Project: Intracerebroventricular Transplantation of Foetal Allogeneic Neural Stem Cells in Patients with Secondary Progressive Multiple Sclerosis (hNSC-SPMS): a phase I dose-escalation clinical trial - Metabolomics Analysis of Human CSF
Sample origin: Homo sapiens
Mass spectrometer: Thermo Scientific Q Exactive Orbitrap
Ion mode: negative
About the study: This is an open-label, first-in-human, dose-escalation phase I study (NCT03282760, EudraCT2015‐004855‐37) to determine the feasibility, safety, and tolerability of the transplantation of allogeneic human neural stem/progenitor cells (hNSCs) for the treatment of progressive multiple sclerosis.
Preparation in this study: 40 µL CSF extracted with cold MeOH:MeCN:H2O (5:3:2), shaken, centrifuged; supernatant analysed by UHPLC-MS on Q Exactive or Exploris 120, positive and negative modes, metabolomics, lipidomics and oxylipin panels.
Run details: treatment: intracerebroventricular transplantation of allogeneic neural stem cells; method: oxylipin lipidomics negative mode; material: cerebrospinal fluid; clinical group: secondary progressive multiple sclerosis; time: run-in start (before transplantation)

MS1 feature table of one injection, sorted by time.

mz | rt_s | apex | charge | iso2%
227.0040 | 302 | 1.3e5 | - | -
222.6785 | 302 | 4.1e4 | - | -
451.0587 | 302 | 3.5e4 | - | -
238.6714 | 302 | 3.1e4 | - | -
164.8174 | 302 | 2.2e4 | - | -
647.1100 | 302 | 2.8e5 | 1 | 72
223.3757 | 302 | 7.5e4 | - | -
613.0751 | 302 | 7.5e4 | 1 | 43
307.0473 | 302 | 6.1e4 | - | -
239.4455 | 302 | 4.9e4 | - | -
674.1291 | 302 | 4.1e4 | 1 | -
233.0280 | 302 | 3.8e4 | - | -
165.2613 | 302 | 3.7e4 | - | -
653.4066 | 302 | 3.5e4 | 1 | -
291.0161 | 302 | 2.9e4 | - | -
356.1869 | 302 | 2.9e4 | - | -
701.1663 | 302 | 2.6e4 | - | -
659.0822 | 302 | 2.4e4 | - | -
611.1336 | 302 | 2.4e4 | - | -
509.1005 | 303 | 1.2e5 | 1 | 25
593.4538 | 303 | 7.0e4 | 1 | -
429.2858 | 303 | 3.0e4 | - | -
159.0085 | 303 | 2.8e4 | - | -
569.0678 | 303 | 1.3e5 | 1 | 30
224.0323 | 303 | 7.8e4 | - | -
523.0623 | 303 | 2.6e5 | 1 | 30
559.0388 | 303 | 5.1e4 | 1 | 71
181.0975 | 303 | 2.6e4 | - | -
342.2650 | 303 | 2.4e4 | - | -
135.0552 | 303 | 2.1e4 | - | -
299.2592 | 304 | 5.4e4 | - | -
483.0409 | 305 | 1.5e5 | 1 | 58
537.0960 | 305 | 7.4e4 | 1 | -
507.0308 | 305 | 6.9e4 | - | -
502.3751 | 305 | 3.8e4 | - | -
531.3177 | 305 | 8.9e4 | 1 | -
137.0709 | 305 | 4.7e4 | - | -
249.9782 | 305 | 3.4e4 | - | -
699.0768 | 306 | 1.2e5 | 1 | 50
597.0810 | 306 | 1.0e5 | - | -
539.0936 | 306 | 2.6e5 | 1 | 28
491.0904 | 306 | 1.0e5 | 1 | -
305.9636 | 306 | 1.0e5 | - | -
603.0898 | 306 | 8.8e4 | - | -
561.0573 | 306 | 6.9e4 | 1 | -
604.0870 | 306 | 5.7e4 | - | -
669.0465 | 306 | 5.2e4 | - | -
527.0205 | 306 | 5.0e4 | 1 | -
589.0702 | 306 | 4.8e4 | 1 | -
641.0177 | 306 | 4.6e4 | - | -
604.0567 | 306 | 3.8e4 | - | -
564.3445 | 306 | 3.5e4 | - | -
233.9239 | 306 | 3.5e4 | - | -
533.0052 | 306 | 3.2e4 | - | -
643.0582 | 306 | 3.2e4 | - | -
642.0178 | 306 | 3.1e4 | - | -
624.1079 | 306 | 3.0e4 | 1 | -
638.1260 | 306 | 2.8e4 | - | -
471.0251 | 306 | 2.5e4 | - | -
643.0157 | 306 | 2.5e4 | - | -
534.0213 | 306 | 2.3e4 | - | -
222.6833 | 306 | 2.3e4 | - | -
537.0774 | 306 | 2.3e4 | - | -
563.0363 | 306 | 2.2e4 | - | -
234.9213 | 306 | 2.2e4 | - | -
347.0113 | 306 | 2.4e5 | 1 | 14
671.1003 | 306 | 2.0e5 | 1 | 49
350.9699 | 306 | 1.5e5 | 1 | 16
274.9718 | 306 | 1.4e5 | - | -
465.0561 | 306 | 1.4e5 | 1 | 70
507.0021 | 306 | 1.3e5 | 1 | -
731.0671 | 306 | 1.0e5 | 1 | 62
240.0637 | 306 | 9.9e4 | - | -
306.9610 | 306 | 7.9e4 | - | -
499.0437 | 306 | 4.5e4 | - | -
581.0478 | 306 | 4.3e4 | - | -
607.0005 | 306 | 2.4e4 | - | -
278.9302 | 306 | 2.4e4 | - | -
700.9838 | 306 | 2.4e4 | - | -
637.0686 | 306 | 2.2e4 | - | -
509.0111 | 307 | 3.4e5 | 1 | 27
453.0366 | 307 | 2.9e5 | 1 | -
232.9244 | 307 | 2.3e5 | - | -
653.0866 | 307 | 9.7e4 | 1 | 40
393.0168 | 307 | 9.0e4 | - | -
643.1414 | 307 | 6.4e4 | 1 | 36
539.0124 | 307 | 4.8e4 | - | -
389.0586 | 307 | 3.4e4 | - | -
582.0498 | 307 | 3.3e4 | 1 | -
615.1100 | 307 | 3.2e4 | 1 | -
317.0188 | 307 | 3.2e4 | - | -
713.0534 | 307 | 2.9e4 | 1 | -
490.9983 | 307 | 2.5e4 | - | -
320.9771 | 307 | 2.1e4 | - | -
298.0462 | 307 | 3.0e5 | - | -
635.0374 | 307 | 2.3e5 | 1 | 77
645.0661 | 307 | 2.0e5 | 1 | 43
315.0581 | 307 | 2.0e5 | - | -
602.0893 | 307 | 1.9e5 | - | -
647.1098 | 307 | 1.6e5 | 1 | 69
659.0277 | 307 | 1.5e5 | 1 | 39
418.9590 | 307 | 1.3e5 | 1 | 21
667.0484 | 307 | 1.3e5 | 1 | -
701.4277 | 307 | 7.4e4 | 1 | -
623.1263 | 307 | 7.4e4 | 1 | 32
627.1090 | 307 | 7.4e4 | 1 | -
698.2870 | 307 | 5.5e4 | - | -
611.1334 | 307 | 5.1e4 | 1 | -
701.1653 | 307 | 4.7e4 | 1 | 43
316.0571 | 307 | 4.3e4 | - | -
525.0424 | 307 | 3.8e4 | - | -
478.2939 | 307 | 3.4e4 | - | -
300.0432 | 307 | 3.2e4 | - | -
639.1271 | 307 | 2.8e4 | - | -
633.0769 | 307 | 2.7e4 | - | -
691.3981 | 307 | 2.5e4 | - | -
662.0565 | 307 | 2.5e4 | - | -
317.0547 | 307 | 2.4e4 | - | -
759.0434 | 307 | 2.3e4 | - | -
605.0878 | 307 | 2.1e4 | - | -
725.3234 | 307 | 5.7e4 | 1 | -
689.0925 | 307 | 3.3e4 | - | -
342.9597 | 307 | 2.6e4 | - | -
576.9979 | 307 | 2.6e4 | - | -
373.0630 | 309 | 9.9e4 | - | -
369.1412 | 309 | 8.3e4 | 1 | -
415.1468 | 309 | 3.8e4 | - | -
583.2566 | 309 | 1.4e5 | 1 | -
363.2215 | 309 | 9.7e4 | 1 | -
333.1382 | 309 | 7.2e4 | 1 | -
613.0757 | 310 | 6.8e4 | 1 | 39
434.3044 | 310 | 2.7e4 | - | -
353.2158 | 310 | 2.3e4 | - | -
553.0366 | 310 | 3.1e4 | 1 | -
165.2610 | 310 | 2.2e4 | - | -
239.4449 | 310 | 2.1e4 | - | -
431.1236 | 311 | 3.4e4 | 1 | -
358.0136 | 311 | 7.7e4 | - | -
573.0908 | 311 | 3.9e4 | - | -
597.0813 | 311 | 1.7e5 | 1 | 38
643.0868 | 311 | 6.7e4 | 1 | 38
477.3699 | 311 | 2.3e4 | - | -
523.0623 | 312 | 2.6e5 | 1 | 32
271.2281 | 312 | 7.8e4 | 1 | -
559.0390 | 312 | 5.9e4 | 1 | 55
299.2592 | 312 | 4.4e4 | 1 | -
569.0677 | 312 | 3.8e4 | 1 | -
433.0113 | 312 | 3.7e4 | 1 | -
633.0579 | 312 | 3.1e4 | - | -
116.9196 | 312 | 2.2e4 | - | -
733.1374 | 313 | 1.4e5 | 1 | 51
321.2107 | 313 | 7.5e4 | 1 | -
531.3177 | 313 | 5.5e4 | 1 | -
723.1084 | 313 | 4.0e4 | 1 | 77
387.0611 | 314 | 2.9e5 | 1 | 17
301.0232 | 315 | 1.8e5 | - | -
573.0908 | 315 | 1.2e5 | 1 | 72
475.3642 | 315 | 4.3e4 | - | -
300.0257 | 316 | 2.5e5 | - | -
109.0394 | 316 | 9.0e4 | - | -
282.9946 | 317 | 1.0e5 | - | -
507.0306 | 317 | 1.0e5 | - | -
165.2609 | 317 | 3.0e5 | - | -
223.6759 | 317 | 2.9e5 | - | -
239.6691 | 317 | 2.5e5 | - | -
164.8175 | 317 | 2.4e5 | - | -
240.6633 | 317 | 2.3e5 | - | -
297.5819 | 317 | 1.9e5 | - | -
150.9877 | 317 | 1.8e5 | - | -
598.1304 | 317 | 1.8e5 | - | -
224.6708 | 317 | 1.7e5 | - | -
167.0191 | 317 | 1.7e5 | - | -
582.6050 | 317 | 1.4e5 | - | -
381.0537 | 317 | 9.5e4 | - | -
164.8203 | 317 | 2.1e5 | - | -
312.1719 | 317 | 1.6e5 | - | -
139.0058 | 317 | 1.5e5 | - | -
387.0972 | 317 | 1.4e5 | - | -
210.0660 | 317 | 1.3e5 | - | -
136.0466 | 318 | 2.4e5 | - | -
103.0386 | 318 | 1.4e5 | - | -
127.0500 | 318 | 1.1e5 | - | -
129.0545 | 318 | 1.0e5 | - | -
436.0818 | 318 | 8.2e4 | - | -
221.0487 | 318 | 2.2e5 | - | -
301.0411 | 318 | 1.9e5 | - | -
378.2760 | 318 | 1.8e5 | - | -
242.0386 | 318 | 1.7e5 | - | -
639.1823 | 318 | 1.7e5 | - | -
133.0677 | 318 | 1.4e5 | - | -
449.3121 | 318 | 1.3e5 | - | -
591.0835 | 319 | 2.9e5 | 1 | -
590.0863 | 319 | 2.8e5 | - | -
599.1139 | 319 | 1.4e5 | - | -
391.0192 | 319 | 1.7e5 | - | -
377.0036 | 319 | 1.1e5 | - | -
467.0536 | 319 | 7.8e4 | - | -
109.0394 | 319 | 7.2e4 | - | -
780.0728 | 319 | 7.2e4 | - | -
567.0885 | 319 | 3.1e5 | 1 | 24
